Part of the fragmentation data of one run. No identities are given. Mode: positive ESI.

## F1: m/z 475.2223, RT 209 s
# main peaks
136.075, 253.126, 235.119, 265.116, 156.074
# other peaks
193.095, 120.078, 293.111, 201.123, 137.079, 246.082, 86.098, 292.117, 254.123, 129.101, 197.126, 323.077, 350.141, 266.115, 215.136, 110.071, 213.083, 200.143, 132.104, 183.143, 242.152, 175.120, 243.126

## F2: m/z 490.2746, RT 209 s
# main peaks
212.098, 143.119, 171.112, 346.127, 245.072, 217.080, 265.085, 129.104, 136.077, 200.138, 325.190, 185.089, 201.117, 464.248, 120.081, 217.116, 229.116, 199.178, 228.137, 175.112, 86.096, 159.086, 429.249, 116.075, 215.139, 227.176, 102.054, 284.186

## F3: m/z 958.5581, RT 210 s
# main peaks
958.565
# other peaks
631.392, 447.240, 399.220, 208.065, 387.144, 162.054, 412.188, 501.227, 334.202, 189.119, 511.275, 512.320, 315.171, 955.511, 527.254, 213.126, 621.322, 630.201, 95.089, 268.160, 800.397, 260.198, 307.109, 195.107, 699.365, 227.021, 500.015

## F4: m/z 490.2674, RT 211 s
# main peaks
325.175, 120.080, 201.124, 199.065, 215.138, 212.103, 129.102, 147.111, 229.196, 171.108, 245.072, 488.261, 185.167, 200.135, 213.109, 228.130, 346.132, 175.113, 284.191, 357.178, 136.075, 181.061, 86.097, 214.187, 143.121, 217.080, 197.123, 116.068

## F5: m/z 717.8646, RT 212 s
# main peaks
186.090, 299.163, 187.093
# other peaks
715.365, 396.230, 352.104, 568.773, 190.054, 271.174, 353.190, 215.143, 625.326, 475.172, 450.204, 343.182, 346.156, 177.063, 488.230, 716.350, 628.365, 159.078, 185.122, 185.158, 227.177, 379.168, 402.160, 169.047, 226.114

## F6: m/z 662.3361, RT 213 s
# main peaks
229.153
# other peaks
187.098, 215.147, 457.237, 201.127, 277.119, 129.099, 387.201, 660.341, 213.117, 230.143, 230.167, 317.158, 213.083, 228.127, 316.154, 415.204, 579.357, 136.074, 243.154, 313.185, 86.094, 372.158, 263.147, 518.217, 242.141, 356.177, 320.122

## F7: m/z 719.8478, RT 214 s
# main peaks
628.347, 719.858, 629.352, 398.208, 718.332, 201.120, 101.070
# other peaks
285.118, 649.298, 630.317, 517.261, 499.245, 396.211, 481.239, 175.116, 717.398, 244.136, 416.211, 231.104, 258.139, 318.124, 648.268, 361.186, 190.046, 371.230, 292.135, 297.188, 368.161

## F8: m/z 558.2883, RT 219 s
# main peaks
190.048, 162.054, 208.059, 334.090
# other peaks
201.125, 215.132, 352.101, 155.084, 329.182, 177.052, 229.154, 233.098, 163.059, 205.095, 316.070, 244.089, 127.086, 556.301, 159.080, 314.135, 187.145, 297.135, 315.164, 200.140, 243.132, 86.096, 136.084, 272.167

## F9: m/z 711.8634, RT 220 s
# main peaks
229.153
# other peaks
230.158, 185.165, 213.159, 328.184, 711.863, 86.098

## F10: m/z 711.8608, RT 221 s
# main peaks
229.152
# other peaks
230.157, 213.155, 185.163, 208.063, 328.161, 328.185, 215.140, 334.087, 136.073, 183.146, 116.071, 709.312, 263.138, 228.136, 231.155, 229.096, 225.101, 352.085, 316.080, 203.059

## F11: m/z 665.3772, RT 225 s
# main peaks
219.133, 229.116, 201.120, 258.138, 486.246, 215.134, 663.308, 603.299, 159.079
# other peaks
329.177, 231.103, 387.172, 435.183, 187.105, 599.355, 118.082, 330.172, 230.124, 599.324, 385.167, 604.316, 369.175, 120.083, 458.256, 189.125, 231.163, 239.144, 428.262

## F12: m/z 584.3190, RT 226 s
# main peaks
177.059, 183.151, 211.144, 479.266, 120.085, 129.108, 282.182, 441.195, 147.048, 156.082, 479.755, 187.115, 265.165, 215.137, 201.122
# other peaks
235.146, 229.156, 247.141, 184.156, 392.191, 339.225, 86.092, 302.204, 411.195, 147.113, 308.204, 136.080, 431.248

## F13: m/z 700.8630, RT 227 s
# main peaks
229.157, 376.195
# other peaks
249.162, 277.160, 230.160, 327.205, 183.149, 207.068, 316.185, 228.141, 229.119, 698.361, 270.145, 136.077, 698.426, 213.130, 308.080, 261.125, 487.298, 216.085, 250.154, 359.168, 190.057, 215.139, 243.143, 401.164, 310.183, 377.180

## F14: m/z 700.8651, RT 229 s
# main peaks
229.156, 376.187, 230.156
# other peaks
261.113, 316.183, 374.184, 228.135, 327.194, 277.149, 245.072, 215.128, 317.182, 699.361, 205.121, 249.154, 699.310, 207.063, 219.130, 213.117, 245.182, 360.112, 313.136, 375.203, 329.142, 580.787, 270.144, 388.175, 279.144

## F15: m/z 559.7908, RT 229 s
# main peaks
159.076, 131.084, 274.098, 445.272, 375.152, 129.104, 257.163, 215.142, 217.082, 258.139, 330.160, 243.125, 147.112, 120.079
# other peaks
197.130, 470.224, 446.288, 275.169, 312.147, 357.190, 177.054, 263.131, 357.146, 244.108, 225.197, 189.089, 217.121, 300.155

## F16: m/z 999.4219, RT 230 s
# main peaks
234.143, 630.245, 573.229, 387.149, 420.222, 793.322, 272.127, 817.381, 574.231, 274.100, 421.220, 794.316, 254.109, 388.149, 631.244, 639.319, 760.369, 932.434
# other peaks
147.114, 850.340, 545.233, 273.128, 216.127, 931.432, 201.083, 996.517, 851.356, 996.462

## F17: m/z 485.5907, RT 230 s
# main peaks
203.121, 183.148, 256.167, 129.102, 158.101, 86.098, 147.114, 260.196, 357.251, 229.154, 185.163, 104.053, 201.120, 157.134, 120.083, 213.126, 202.114, 211.141
# other peaks
136.074, 130.088, 159.093, 204.126, 185.091, 101.071, 246.186, 266.109, 199.184, 226.114

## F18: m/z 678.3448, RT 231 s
# main peaks
263.105, 235.108, 376.185, 303.169, 175.107
# other peaks
129.102, 416.247, 447.229, 229.155, 120.084, 236.110, 136.075, 232.130, 215.141, 211.141, 201.124, 229.119, 237.122, 243.149, 173.125, 147.109, 213.125, 186.094, 244.100, 231.100, 171.119, 143.123, 264.106

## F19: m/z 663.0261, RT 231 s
# main peaks
187.143, 215.139
# other peaks
316.187, 344.183, 188.146, 229.154, 443.240, 147.115, 201.085, 229.114, 358.159, 216.145, 213.088, 403.212, 661.345, 213.126, 136.076, 522.297, 342.200, 187.103, 192.067, 417.133, 298.184, 102.057, 157.137, 387.152, 243.132, 245.132

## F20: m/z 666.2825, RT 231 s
# main peaks
187.143, 215.138
# other peaks
344.174, 188.146, 229.147, 263.137, 274.107, 146.061, 116.068, 147.116, 275.116, 109.031, 219.073, 385.181, 405.126, 324.225, 207.063, 190.045, 622.029, 229.110, 201.120, 187.099, 216.141, 358.156, 214.123, 181.052, 244.131, 254.112

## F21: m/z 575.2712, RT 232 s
# main peaks
215.139, 312.190, 211.145, 217.081, 120.077
# other peaks
183.147, 346.102, 177.056, 217.138, 147.117, 313.193, 233.160, 199.174, 229.125, 201.123, 263.142, 187.108, 343.158, 231.059, 443.237, 203.067, 86.101, 185.123, 227.172, 228.135, 214.114, 129.107, 175.121

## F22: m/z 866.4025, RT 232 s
# main peaks
866.406, 491.264, 333.187
# other peaks
534.215, 433.174, 376.145, 263.137, 120.080, 159.090, 492.250, 162.057, 174.052, 516.215, 261.125, 190.047, 207.061, 334.186, 208.056, 336.107, 213.124, 268.071, 522.234, 434.234, 215.140, 376.181, 473.256, 230.120, 263.106

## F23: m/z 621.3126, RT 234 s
# main peaks
341.213, 143.117, 171.112, 120.079, 540.008, 263.135, 539.977, 286.132, 619.265, 229.137, 258.114, 359.164, 619.225, 228.143, 244.169, 86.093, 342.228, 263.089, 102.053, 338.075, 261.112, 341.099, 200.133
# other peaks
229.157, 187.076, 480.192, 331.180, 243.126

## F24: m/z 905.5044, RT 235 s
# main peaks
592.294, 905.500, 340.184, 653.383, 227.103, 693.339, 816.445, 593.291, 540.305, 654.387
# other peaks
229.157, 314.215, 213.157, 174.053, 213.117, 177.053, 592.229, 208.054, 604.298, 277.157, 312.187, 199.099, 717.377, 300.152, 367.189, 215.146, 441.215, 477.263

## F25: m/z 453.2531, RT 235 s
# main peaks
136.075, 129.105, 227.108, 137.081, 116.069, 340.180
# other peaks
120.084, 200.097, 86.094, 253.118, 229.150, 147.119, 185.160, 212.092, 229.117, 203.135, 237.121, 156.081, 227.080, 191.120, 130.069, 199.188, 251.134, 286.134, 328.146, 130.048, 162.046, 215.124

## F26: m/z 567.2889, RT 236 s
# main peaks
136.077, 265.116, 437.250, 293.109, 235.116
# other peaks
277.124, 350.137, 266.113, 137.082, 340.195, 438.240, 292.132, 120.082, 229.149, 201.118, 215.141, 288.180, 294.112, 129.102, 243.132, 419.253, 136.048, 222.096, 242.148, 550.330, 221.126, 565.306, 213.128

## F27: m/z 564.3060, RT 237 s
# main peaks
136.073, 265.103, 293.098, 437.232, 235.107
# other peaks
350.123, 277.106, 120.081, 340.201, 356.125, 187.099, 288.163, 249.113, 306.135, 550.313, 229.121, 438.237, 202.066, 419.223, 278.118, 215.140, 221.086, 207.104, 247.090, 266.106, 340.168, 390.196, 287.129

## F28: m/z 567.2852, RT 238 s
# main peaks
136.076, 265.120, 437.254, 293.116, 235.119
# other peaks
350.138, 266.124, 340.204, 137.078, 438.264, 306.160, 292.130, 209.101, 207.128, 236.123, 550.327, 419.247, 202.088, 294.121, 247.110, 221.090, 550.360, 120.079, 332.124, 565.147, 486.197, 166.061, 201.123

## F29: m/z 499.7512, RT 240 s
# main peaks
201.123, 147.114, 380.145
# other peaks
270.180, 278.152, 86.100, 136.079, 229.115, 183.113, 171.116, 202.125, 129.102, 165.093, 171.149, 177.054, 156.100, 120.082, 116.071, 312.156, 229.149, 213.087, 493.233, 157.104, 279.100, 217.083, 271.181, 231.176, 263.155

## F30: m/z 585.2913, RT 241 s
# main peaks
166.051, 295.167, 138.056
# other peaks
541.262, 167.051, 213.128, 122.064, 159.091, 263.140, 120.082, 296.169, 251.139, 170.118, 126.054, 181.095, 279.134, 323.163, 277.150, 233.167, 233.126, 261.161, 162.054, 200.110, 200.139, 129.103, 116.069, 148.040, 121.084

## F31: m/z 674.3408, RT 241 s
# main peaks
215.139
# other peaks
413.192, 229.150, 216.139, 86.096, 386.214, 385.208, 243.108, 187.148, 190.047, 177.050, 201.119, 226.121, 207.062, 197.130, 217.076, 284.196, 504.273, 674.339, 120.080, 173.088, 560.262, 263.136, 244.127, 249.163, 672.208, 132.104, 356.231

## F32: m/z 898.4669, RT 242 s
# main peaks
229.152, 207.066
# other peaks
230.159, 187.140, 373.207, 898.460, 472.265, 336.116, 263.128, 643.871, 287.132, 334.092, 585.356, 211.074, 345.212, 368.227, 177.052, 498.283, 557.371, 208.060, 726.818, 298.178, 480.277, 484.268, 651.341, 203.097, 340.137, 863.433

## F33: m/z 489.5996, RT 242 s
# main peaks
229.152, 191.117, 120.083, 219.110, 233.162, 243.128, 110.072, 215.133
# other peaks
192.116, 201.118, 121.083, 136.074, 244.128, 229.120, 227.096, 86.101, 287.135, 374.164, 270.141, 356.241, 185.108, 245.180, 263.140, 294.171, 147.115, 173.128, 254.114, 185.084

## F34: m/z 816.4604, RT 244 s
# main peaks
553.336, 203.139, 554.338, 356.213, 816.467, 243.132, 754.450, 351.200
# other peaks
229.152, 207.064, 456.285, 659.321, 215.140, 204.144, 302.215, 478.263, 86.099, 334.094, 213.161, 715.404, 813.438, 469.304, 771.972, 116.072, 464.290, 715.939, 755.452, 585.330

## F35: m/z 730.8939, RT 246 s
# main peaks
229.153
# other peaks
230.155, 203.100, 120.078, 597.331, 187.067, 444.278, 207.061, 185.159, 213.129, 500.269, 187.109, 398.210, 505.229, 301.194, 599.338, 244.122, 310.176, 228.155, 688.318, 215.143, 535.165, 163.033, 316.137, 709.383, 372.176, 567.294, 728.388

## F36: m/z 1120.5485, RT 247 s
# main peaks
628.324, 1120.546, 629.333
# other peaks
741.417, 497.235, 890.378, 989.443, 380.151, 990.456, 398.171, 498.231, 493.225, 742.405, 891.383, 207.065, 762.332, 223.111, 263.137, 1103.509, 334.089, 611.306, 352.105, 630.347, 892.375, 127.041, 779.348, 177.051, 287.154

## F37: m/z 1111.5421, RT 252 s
# main peaks
480.270, 498.287, 462.253, 481.279, 499.290, 463.271, 516.301
# other peaks
1032.595, 500.281, 1111.556, 651.355, 596.254, 145.050, 1031.601, 480.209, 517.313, 177.062, 482.294, 337.254, 596.314, 482.248, 316.095, 618.233, 181.058, 577.249, 941.693, 442.184, 464.162

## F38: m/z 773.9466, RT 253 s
# main peaks
480.276, 481.280, 462.265
# other peaks
498.286, 516.299, 482.276, 499.290, 463.270, 517.297, 126.021, 337.253, 500.288, 483.277

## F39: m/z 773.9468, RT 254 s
# main peaks
480.280, 481.285, 462.270, 498.294
# other peaks
482.282, 516.304, 499.294, 463.268, 126.022, 483.283, 464.281, 500.297, 337.255, 517.309

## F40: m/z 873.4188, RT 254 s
# main peaks
572.218, 501.182, 643.257, 388.097, 573.222
# other peaks
756.334, 473.186, 502.185, 644.248, 480.278, 231.063, 126.022, 462.268, 256.168, 389.103, 207.059, 190.047, 455.172, 498.284, 158.048, 203.068, 208.068, 483.161, 146.062, 463.281, 481.216, 337.247, 255.063

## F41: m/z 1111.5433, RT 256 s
# main peaks
498.288, 480.274, 462.266
# other peaks
463.271, 499.294, 481.267, 337.253, 482.281, 516.306, 226.079, 343.097, 286.090, 208.064, 496.279, 613.218, 600.298, 600.376, 594.388, 884.418, 163.060, 174.060, 1033.587, 222.068, 483.336, 932.132, 1025.374, 280.086, 285.084

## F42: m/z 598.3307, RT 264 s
# main peaks
462.264, 463.268, 311.171, 337.247, 480.271, 400.263
# other peaks
464.272, 173.127, 229.151, 215.138, 396.185, 211.146, 186.082, 258.107, 339.162, 200.147, 86.089, 249.160, 338.184, 400.229, 213.127, 319.236, 175.118, 323.167, 243.125, 428.237, 136.074, 207.061

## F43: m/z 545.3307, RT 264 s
# main peaks
176.107, 289.187, 120.080
# other peaks
177.112, 290.193, 116.072, 229.159, 317.187, 175.118, 185.090, 110.074, 226.112, 340.160, 298.136, 213.088, 366.166, 215.132, 170.090, 178.080, 199.176, 213.145, 254.107, 185.169, 84.083, 413.172, 136.078, 202.127, 214.112

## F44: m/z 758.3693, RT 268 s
# main peaks
203.101
# other peaks
204.106, 207.066, 86.101, 116.069, 462.278, 214.115, 227.169, 229.153, 215.121, 316.177, 377.174, 524.230, 186.084, 217.116, 316.202, 177.055, 213.122, 430.204, 685.372, 608.323, 209.100, 187.101, 132.104, 245.121, 265.113, 435.118, 458.131

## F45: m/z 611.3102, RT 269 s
# main peaks
173.129, 129.104, 201.121, 263.138, 136.076, 86.099
# other peaks
221.090, 265.116, 120.078, 243.134, 260.209, 211.137, 229.150, 295.230, 102.056, 130.084, 187.066, 137.079, 174.139, 231.090, 226.127, 155.122, 373.275, 478.206, 217.079, 187.106, 230.118, 189.122

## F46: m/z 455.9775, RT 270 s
# main peaks
177.054
# other peaks
279.169, 136.073, 178.059, 235.120, 237.131, 120.081, 145.032, 110.076, 280.162, 130.079, 129.104, 238.139, 119.089, 280.189, 146.029, 162.106, 84.083, 257.145, 166.056, 179.057

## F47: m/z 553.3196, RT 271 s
# main peaks
157.097, 217.137, 245.126, 120.078, 462.260, 218.138, 177.050, 86.101, 229.162, 175.079, 187.145, 136.072, 227.173, 147.115, 165.063, 191.072, 228.167, 126.021, 463.273, 201.086, 121.085, 256.167, 553.326, 319.248, 480.277, 104.054, 425.746, 551.288

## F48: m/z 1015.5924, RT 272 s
# main peaks
462.266, 498.289, 480.278, 516.296, 481.277, 463.264
# other peaks
464.265, 499.288, 337.254, 498.220, 530.293, 482.272, 538.272, 500.286, 480.223, 629.329, 517.298, 1015.581, 338.252, 518.285, 386.240, 792.391, 530.256, 465.271, 336.099, 207.071, 501.308, 319.241

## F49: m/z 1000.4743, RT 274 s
# main peaks
229.151, 462.261, 480.270, 498.281, 463.266, 516.292
# other peaks
230.153, 392.212, 499.289, 481.274, 464.265, 337.250, 482.262, 517.292, 500.285, 393.209, 319.237, 496.255, 231.159

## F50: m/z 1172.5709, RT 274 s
# main peaks
229.154, 516.298, 462.267, 1031.584, 1032.588, 480.272, 498.288
# other peaks
517.302, 230.156, 499.299, 1033.584, 392.218, 463.269, 1128.514, 229.118, 481.281, 500.294, 393.226, 516.243, 1143.866, 1155.759, 1035.581, 1034.584, 647.383, 703.198, 317.102, 481.323, 519.321

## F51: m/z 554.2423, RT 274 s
# main peaks
554.243
# other peaks
536.236, 248.095, 175.115, 217.133, 147.110, 537.240, 123.117, 518.226, 110.072, 157.109, 462.263, 185.126, 241.120, 186.121, 143.121, 536.142, 182.079, 500.218, 231.091, 323.161, 435.170, 296.186, 187.108, 340.207, 211.136, 120.084, 129.111

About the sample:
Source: Mus musculus
Mass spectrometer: maXis
Sample: extract: methanol-water (7:3); background: antibiotic treated (ampicillin, vancomycin, neomycin, metronidazole); material: caecum; method: C18 reverse phase, ESI positive, maXis Impact HD; health: healthy; treatment: gavage of Tyrosocholic acid
Study: Antibiotic Mice All Tissue
